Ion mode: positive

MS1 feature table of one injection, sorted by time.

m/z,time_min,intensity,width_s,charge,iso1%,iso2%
657.609,15.73,2.4e1,5,-,-,-
601.540,15.74,3.5e1,12,-,-,-
570.588,15.74,3.4e1,4,-,-,-
640.559,15.74,3.2e1,5,-,-,-
704.676,15.74,2.5e1,5,-,-,-
530.472,15.74,2.4e1,8,-,-,-
566.884,15.74,1.2e1,4,-,-,-
569.575,15.75,4.2e1,6,-,-,-
589.527,15.75,3.8e1,5,-,-,-
583.582,15.75,3.6e1,10,-,-,-
114.015,15.75,1.8e1,8,-,-,-
646.622,15.75,6.5e1,10,1,62,-
603.554,15.75,4.6e1,7,-,-,-
633.600,15.75,3.8e1,7,-,-,-
500.511,15.75,2.8e1,7,-,-,-
497.482,15.75,2.3e1,5,-,-,-
529.352,15.75,2.3e1,5,-,-,-
671.627,15.75,2.0e1,4,-,-,-
693.697,15.75,1.5e1,6,-,-,-
642.589,15.76,4.1e1,4,-,-,-
706.685,15.76,3.3e1,5,-,-,-
698.649,15.76,2.5e1,5,-,-,-
103.955,15.76,2.5e1,10,-,-,-
784.559,15.76,2.4e1,5,-,-,-
628.576,15.77,4.8e1,16,-,-,-
668.605,15.77,2.9e1,5,-,-,-
101.007,15.77,2.0e1,3,-,-,-
117.958,15.77,1.4e1,5,-,-,-
551.527,15.78,5.0e1,4,-,-,-
805.551,15.78,3.5e1,5,-,-,-
527.537,15.78,2.8e1,7,-,-,-
629.568,15.78,2.7e1,12,-,-,-
682.637,15.78,2.4e1,3,-,-,-
593.580,15.79,6.4e1,6,-,-,-
664.657,15.79,5.9e1,7,-,-,-
649.630,15.79,4.6e1,6,-,-,-
702.674,15.79,3.5e1,6,-,-,-
712.665,15.79,2.9e1,8,-,-,-
470.461,15.79,2.6e1,5,-,-,-
652.650,15.80,5.1e1,4,-,-,-
609.610,15.80,4.7e1,8,-,-,-
485.342,15.80,3.5e1,4,-,-,-
223.988,15.80,3.2e1,9,-,-,-
714.455,15.80,2.8e1,11,-,-,-
657.602,15.80,2.2e1,4,-,-,-
485.476,15.80,1.6e1,2,-,-,-
607.598,15.80,5.1e1,5,-,-,-
226.949,15.80,5.0e1,12,-,-,-
688.671,15.80,4.7e1,7,-,-,-
647.627,15.80,3.9e1,4,-,-,-
625.631,15.80,3.1e1,5,-,-,-
700.667,15.80,2.9e1,4,-,-,-
142.986,15.80,2.6e1,4,-,-,-
471.329,15.80,1.9e1,3,-,-,-
623.616,15.81,4.2e1,3,-,-,-
615.553,15.81,3.1e1,5,-,-,-
527.528,15.81,3.0e1,11,-,-,-
687.648,15.81,2.8e1,9,-,-,-
454.431,15.81,2.1e1,5,-,-,-
703.676,15.81,1.9e1,8,-,-,-
804.538,15.82,6.4e1,35,-,-,-
537.518,15.82,5.1e1,7,-,-,-
532.472,15.82,4.6e1,4,-,-,-
644.606,15.83,6.1e1,22,1,50,-
600.531,15.83,5.3e1,3,-,-,-
658.613,15.83,5.2e1,22,-,-,-
555.564,15.83,5.2e1,16,-,-,-
551.521,15.83,5.1e1,3,-,-,-
619.597,15.83,4.9e1,3,-,-,-
569.563,15.83,4.0e1,3,-,-,-
511.494,15.83,3.2e1,5,-,-,-
573.507,15.83,2.8e1,8,-,-,-
101.504,15.83,1.5e1,5,-,-,-
508.481,15.84,6.3e1,7,-,-,-
512.514,15.84,5.4e1,5,-,-,-
549.506,15.84,3.9e1,5,-,-,-
506.469,15.84,3.6e1,5,-,-,-
589.549,15.84,3.5e1,4,-,-,-
692.693,15.84,3.5e1,6,-,-,-
518.455,15.84,3.1e1,4,-,-,-
579.552,15.85,5.8e1,3,-,-,-
688.656,15.85,4.9e1,13,-,-,-
528.531,15.85,3.3e1,4,-,-,-
436.362,15.85,1.9e1,5,-,-,-
449.357,15.85,1.5e1,5,-,-,-
355.275,15.85,1.4e1,5,-,-,-
572.509,15.86,4.8e1,11,-,-,-
494.458,15.86,4.2e1,4,-,-,-
570.576,15.86,4.1e1,3,-,-,-
113.015,15.86,3.8e1,5,-,-,-
105.950,15.86,1.6e1,5,-,-,-
602.560,15.86,6.5e1,2,-,-,-
546.493,15.86,5.6e1,6,1,48,-
672.639,15.86,5.4e1,10,-,-,-
482.467,15.86,4.4e1,10,-,-,-
635.611,15.86,3.8e1,6,-,-,-
656.605,15.86,3.6e1,7,-,-,-
186.978,15.86,3.0e1,11,-,-,-
101.004,15.86,1.4e1,6,-,-,-
685.444,15.86,1.2e1,4,-,-,-
510.488,15.87,6.3e1,4,-,-,-
558.494,15.87,3.5e1,10,-,-,-
587.518,15.87,3.5e1,11,-,-,-
112.512,15.87,3.4e1,6,-,-,-
601.548,15.87,3.3e1,6,-,-,-
468.446,15.87,3.2e1,13,-,-,-
659.611,15.87,3.0e1,6,-,-,-
670.624,15.87,2.8e1,3,-,-,-
507.447,15.87,1.6e1,4,-,-,-
422.317,15.87,1.4e1,4,-,-,-
401.274,15.87,9.1e0,3,-,-,-
560.514,15.88,6.1e1,10,-,-,-
520.482,15.88,5.3e1,10,1,45,-
513.508,15.88,2.3e1,4,-,-,-
142.990,15.88,2.0e1,5,-,-,-
784.571,15.88,1.9e1,7,-,-,-
102.088,15.88,1.3e1,4,-,-,-
100.955,15.88,9.1e0,5,-,-,-
619.589,15.89,5.1e1,14,-,-,-
555.554,15.89,4.1e1,7,-,-,-
569.573,15.89,3.9e1,4,-,-,-
709.731,15.89,1.2e1,4,-,-,-
483.467,15.89,1.2e1,3,-,-,-
660.627,15.90,6.1e1,7,-,-,-
600.541,15.90,5.2e1,5,-,-,-
577.541,15.90,5.0e1,7,-,-,-
441.317,15.90,4.4e1,5,-,-,-
651.641,15.90,3.5e1,5,-,-,-
716.687,15.90,2.4e1,4,-,-,-
115.962,15.90,1.6e1,7,-,-,-
591.562,15.91,5.7e1,14,-,-,-
637.630,15.91,5.2e1,9,-,-,-
666.661,15.91,5.2e1,5,-,-,-
542.553,15.91,5.0e1,6,-,-,-
506.458,15.91,4.3e1,8,-,-,-
603.552,15.91,3.7e1,7,-,-,-
413.263,15.91,2.6e1,5,-,-,-
717.700,15.91,1.8e1,5,-,-,-
283.216,15.91,1.5e1,4,-,-,-
481.442,15.91,1.0e1,3,-,-,-
674.639,15.91,5.7e1,11,-,-,-
678.676,15.91,4.7e1,6,-,-,-
525.513,15.91,4.2e1,5,-,-,-
670.617,15.91,4.0e1,4,-,-,-
639.647,15.91,3.7e1,5,-,-,-
145.952,15.91,2.1e1,6,-,-,-
157.082,15.92,6.5e1,53,-,-,-
537.511,15.92,4.6e1,9,-,-,-
649.635,15.92,4.2e1,8,-,-,-
561.515,15.92,3.5e1,13,-,-,-
500.515,15.92,2.6e1,11,-,-,-
706.442,15.92,1.0e1,5,-,-,-
873.535,15.92,1.0e1,3,-,-,-
508.475,15.93,5.8e1,7,-,-,-
565.547,15.93,5.4e1,7,-,-,-
642.586,15.93,5.0e1,8,1,49,-
623.610,15.93,4.4e1,7,-,-,-
686.648,15.93,4.1e1,4,-,-,-
484.481,15.93,3.5e1,9,-,-,-
430.905,15.93,3.2e1,5,-,-,-
698.644,15.93,2.9e1,7,-,-,-
519.454,15.93,1.6e1,3,-,-,-
658.621,15.94,6.2e1,13,-,-,-
579.565,15.94,5.8e1,15,-,-,-
563.524,15.94,4.8e1,9,-,-,-
647.616,15.94,4.1e1,5,-,-,-
702.681,15.94,3.6e1,5,-,-,-
530.463,15.94,2.2e1,3,-,-,-
499.503,15.94,1.4e1,6,-,-,-
595.595,15.95,4.8e1,3,-,-,-
678.688,15.95,4.7e1,4,-,-,-
466.422,15.95,2.0e1,3,-,-,-
478.431,15.95,1.5e1,6,-,-,-
469.927,15.95,1.1e1,4,-,-,-
157.079,15.96,6.2e1,10,-,-,-
581.572,15.96,6.1e1,24,-,-,-
652.655,15.96,5.7e1,16,-,-,-
665.657,15.96,3.9e1,6,-,-,-
680.698,15.96,3.8e1,3,-,-,-
441.312,15.96,3.5e1,7,-,-,-
397.289,15.96,3.3e1,4,-,-,-
629.579,15.96,3.0e1,3,-,-,-
691.695,15.96,2.3e1,5,-,-,-
729.681,15.96,1.5e1,7,-,-,-
746.752,15.96,1.4e1,3,-,-,-
656.609,15.97,4.4e1,2,1,51,-
570.581,15.97,4.0e1,7,-,-,-
704.698,15.97,3.3e1,6,-,-,-
716.699,15.97,3.1e1,6,-,-,-
243.887,15.97,2.6e1,2,-,-,-
138.973,15.97,1.6e1,4,-,-,-
492.446,15.97,3.4e1,12,-,-,-
182.959,15.97,3.0e1,4,-,-,-
521.480,15.97,3.0e1,17,-,-,-
112.516,15.97,2.9e1,11,-,-,-
103.959,15.97,2.7e1,4,-,-,-
223.984,15.97,2.2e1,7,-,-,-
570.465,15.97,2.1e1,4,-,-,-
110.016,15.97,1.6e1,13,-,-,-
609.600,15.98,5.1e1,12,-,-,-
482.468,15.98,4.2e1,7,-,-,-
603.562,15.98,3.5e1,4,-,-,-
679.682,15.98,3.4e1,5,-,-,-
143.067,15.98,3.0e1,6,-,-,-
519.466,15.98,2.5e1,5,-,-,-
714.681,15.98,2.3e1,5,-,-,-
507.462,15.98,2.0e1,5,-,-,-
487.340,15.98,1.7e1,5,-,-,-
313.219,15.98,1.2e1,4,-,-,-
700.678,15.99,2.5e1,4,-,-,-
715.462,15.99,1.4e1,4,-,-,-
398.291,15.99,1.0e1,5,-,-,-
586.521,16.00,4.9e1,5,-,-,-
645.604,16.00,4.3e1,12,-,-,-
686.655,16.00,4.1e1,7,-,-,-
702.665,16.00,3.9e1,10,-,-,-
518.459,16.00,2.9e1,7,-,-,-
719.717,16.00,2.3e1,10,-,-,-
591.558,16.01,5.8e1,7,-,-,-
549.517,16.01,4.3e1,7,-,-,-
141.983,16.01,2.9e1,3,-,-,-
468.446,16.01,2.4e1,3,-,-,-
497.489,16.01,2.2e1,4,-,-,-
724.670,16.01,1.7e1,3,-,-,-
672.627,16.02,4.9e1,9,-,-,-
111.518,16.02,3.9e1,10,-,-,-
506.466,16.02,3.7e1,5,-,-,-
362.921,16.02,2.3e1,3,-,-,-
531.368,16.02,1.8e1,5,-,-,-
101.506,16.02,1.6e1,6,-,-,-
574.526,16.02,6.7e1,27,-,-,-
534.495,16.02,6.3e1,17,-,-,-
572.501,16.02,4.4e1,3,-,-,-
692.706,16.02,3.7e1,6,-,-,-
587.537,16.02,3.3e1,8,-,-,-
805.531,16.02,2.8e1,5,-,-,-
687.643,16.02,2.1e1,3,-,-,-
557.471,16.02,1.7e1,7,-,-,-
614.547,16.03,5.4e1,3,-,-,-
563.535,16.03,4.9e1,5,-,-,-
688.670,16.03,4.8e1,7,-,-,-
140.993,16.03,3.7e1,10,-,-,-
726.677,16.03,1.9e1,4,-,-,-
742.713,16.03,1.6e1,11,-,-,-
585.506,16.03,1.6e1,5,-,-,-
579.554,16.04,6.4e1,7,-,-,-
397.286,16.04,4.6e1,3,-,-,-
407.324,16.04,3.1e1,3,-,-,-
514.513,16.04,2.9e1,9,-,-,-
384.339,16.04,2.1e1,5,-,-,-
600.547,16.05,5.7e1,16,-,-,-
593.567,16.05,5.5e1,5,-,-,-
577.548,16.05,4.9e1,9,-,-,-
704.688,16.05,4.6e1,7,-,-,-
454.433,16.05,1.3e1,4,-,-,-
779.535,16.06,2.7e1,3,-,-,-
744.749,16.06,2.2e1,5,-,-,-
846.508,16.06,1.4e1,4,-,-,-
102.085,16.06,1.4e1,9,-,-,-
525.519,16.07,4.5e1,6,-,-,-
558.484,16.07,3.5e1,7,-,-,-
778.528,16.07,3.3e1,9,-,-,-
665.674,16.07,2.7e1,6,-,-,-
805.549,16.07,2.2e1,4,-,-,-
641.567,16.07,2.0e1,5,-,-,-
533.469,16.07,1.7e1,4,-,-,-
526.530,16.08,5.7e1,4,-,-,-
756.535,16.08,5.5e1,7,-,-,-
674.647,16.08,5.3e1,8,-,-,-
691.680,16.08,3.2e1,13,-,-,-
673.643,16.08,3.1e1,7,-,-,-
518.464,16.08,2.9e1,5,-,-,-
530.455,16.08,2.3e1,7,-,-,-
519.456,16.08,2.1e1,3,-,-,-
265.958,16.08,3.9e1,8,-,-,-
523.497,16.08,3.9e1,5,-,-,-
684.623,16.08,3.5e1,10,-,-,-
458.461,16.08,2.3e1,4,-,-,-
136.023,16.08,1.5e1,4,-,-,-
101.964,16.08,1.0e1,3,-,-,-
542.556,16.09,4.1e1,7,-,-,-
570.594,16.09,3.9e1,5,-,-,-
513.501,16.09,3.3e1,4,-,-,-
643.579,16.09,3.2e1,8,-,-,-
730.703,16.09,2.9e1,9,-,-,-
143.064,16.09,2.9e1,18,-,-,-
306.888,16.09,1.1e1,6,-,-,-
581.579,16.10,5.8e1,8,-,-,-
670.622,16.10,3.8e1,5,-,-,-
584.600,16.10,3.5e1,11,-,-,-
714.682,16.10,2.7e1,4,-,-,-
734.761,16.10,2.3e1,3,-,-,-
531.454,16.10,1.7e1,5,-,-,-
438.395,16.10,1.0e1,5,-,-,-
607.586,16.11,6.2e1,13,-,-,-
560.510,16.11,6.0e1,7,-,-,-
551.526,16.11,5.2e1,2,-,-,-
656.597,16.11,4.7e1,12,-,-,-
635.614,16.11,4.7e1,7,-,-,-
535.500,16.11,3.1e1,7,-,-,-
129.985,16.11,2.0e1,3,-,-,-
634.858,16.11,1.9e1,5,-,-,-
609.604,16.12,5.8e1,21,-,-,-
623.616,16.12,5.0e1,10,-,-,-
642.583,16.12,4.7e1,7,-,-,-
589.541,16.12,4.6e1,12,-,-,-
702.669,16.12,3.9e1,8,-,-,-
506.469,16.12,3.8e1,8,-,-,-
484.478,16.12,3.5e1,5,-,-,-
675.654,16.12,3.1e1,7,-,-,-
673.620,16.12,2.8e1,4,-,-,-
628.576,16.13,5.4e1,17,-,-,-
520.478,16.13,4.7e1,9,-,-,-
587.516,16.13,3.4e1,5,-,-,-
186.980,16.13,2.9e1,8,-,-,-
613.537,16.13,2.4e1,5,-,-,-
103.955,16.13,2.2e1,10,-,-,-
509.492,16.13,2.1e1,4,-,-,-
685.430,16.13,1.9e1,9,-,-,-
644.608,16.13,6.3e1,9,-,-,-
756.548,16.13,5.7e1,2,-,-,-
688.658,16.13,4.9e1,4,-,-,-
146.979,16.13,4.0e1,23,-,-,-
556.576,16.13,3.9e1,7,-,-,-
547.490,16.13,3.6e1,10,-,-,-
746.734,16.13,2.7e1,5,-,-,-
512.503,16.14,5.4e1,5,-,-,-
690.673,16.14,4.4e1,10,-,-,-
553.535,16.14,4.1e1,4,-,-,-
542.549,16.14,4.0e1,4,-,-,-
544.468,16.14,2.8e1,6,-,-,-
112.518,16.14,1.6e1,3,-,-,-
458.470,16.14,1.3e1,5,-,-,-
619.440,16.14,9.5e0,5,-,-,-
526.522,16.15,6.0e1,12,-,-,-
111.516,16.15,3.3e1,4,-,-,-
492.447,16.15,3.1e1,10,-,-,-
698.647,16.15,2.7e1,5,-,-,-
508.487,16.16,6.6e1,5,-,-,-
563.520,16.16,5.2e1,10,-,-,-
539.532,16.16,4.2e1,4,-,-,-
661.645,16.16,3.1e1,4,-,-,-
639.541,16.16,1.8e1,4,-,-,-
714.468,16.16,1.7e1,10,-,-,-
579.551,16.17,5.6e1,5,-,-,-
649.637,16.17,3.7e1,5,-,-,-
482.471,16.17,3.0e1,6,-,-,-
718.710,16.17,2.5e1,5,-,-,-
687.632,16.17,2.1e1,4,-,-,-
712.670,16.17,2.0e1,5,-,-,-
504.442,16.17,1.9e1,5,-,-,-
129.988,16.17,1.9e1,12,-,-,-
551.529,16.18,4.7e1,8,-,-,-
555.559,16.18,4.4e1,13,-,-,-
704.700,16.18,4.2e1,3,-,-,-
728.702,16.18,3.7e1,8,1,43,-
694.706,16.18,3.2e1,5,-,-,-
671.621,16.18,2.4e1,12,-,-,-
110.018,16.18,1.5e1,4,-,-,-
136.021,16.18,1.3e1,4,-,-,-
678.666,16.19,5.1e1,6,-,-,-
605.572,16.19,6.0e1,8,-,-,-
609.598,16.19,5.3e1,5,-,-,-
546.490,16.19,4.9e1,5,-,-,-
338.337,16.19,3.8e1,7,-,-,-
525.511,16.19,3.6e1,8,-,-,-
716.696,16.19,3.1e1,11,-,-,-
650.415,16.19,1.3e1,3,-,-,-
593.566,16.20,6.6e1,4,-,-,-
638.649,16.20,6.1e1,4,-,-,-
520.485,16.20,4.9e1,10,-,-,-
586.528,16.20,4.3e1,13,-,-,-
677.656,16.20,3.4e1,6,-,-,-
645.604,16.20,3.0e1,3,-,-,-
111.519,16.20,2.7e1,12,-,-,-
486.502,16.20,2.4e1,4,-,-,-
399.301,16.20,2.0e1,3,-,-,-
779.546,16.20,1.6e1,7,-,-,-
697.637,16.20,1.1e1,4,-,-,-
530.822,16.20,1.1e1,5,-,-,-
603.554,16.21,5.0e1,11,-,-,-
686.649,16.21,3.9e1,4,-,-,-
689.645,16.21,3.4e1,4,-,-,-
558.482,16.21,2.9e1,9,-,-,-
720.725,16.21,2.5e1,9,-,-,-
468.448,16.21,2.1e1,3,-,-,-
791.513,16.21,2.0e1,6,-,-,-
496.472,16.22,4.4e1,8,-,-,-
687.667,16.22,2.1e1,6,-,-,-
579.561,16.23,6.4e1,7,-,-,-
498.500,16.23,4.1e1,9,-,-,-
612.638,16.23,2.9e1,5,-,-,-
566.871,16.23,2.9e1,5,-,-,-
105.955,16.23,1.9e1,11,-,-,-
452.404,16.23,1.0e1,5,-,-,-
658.614,16.24,5.6e1,8,-,-,-
621.610,16.24,5.1e1,4,-,-,-
265.957,16.24,4.2e1,6,-,-,-
615.558,16.24,3.7e1,8,-,-,-
665.676,16.24,3.2e1,7,-,-,-
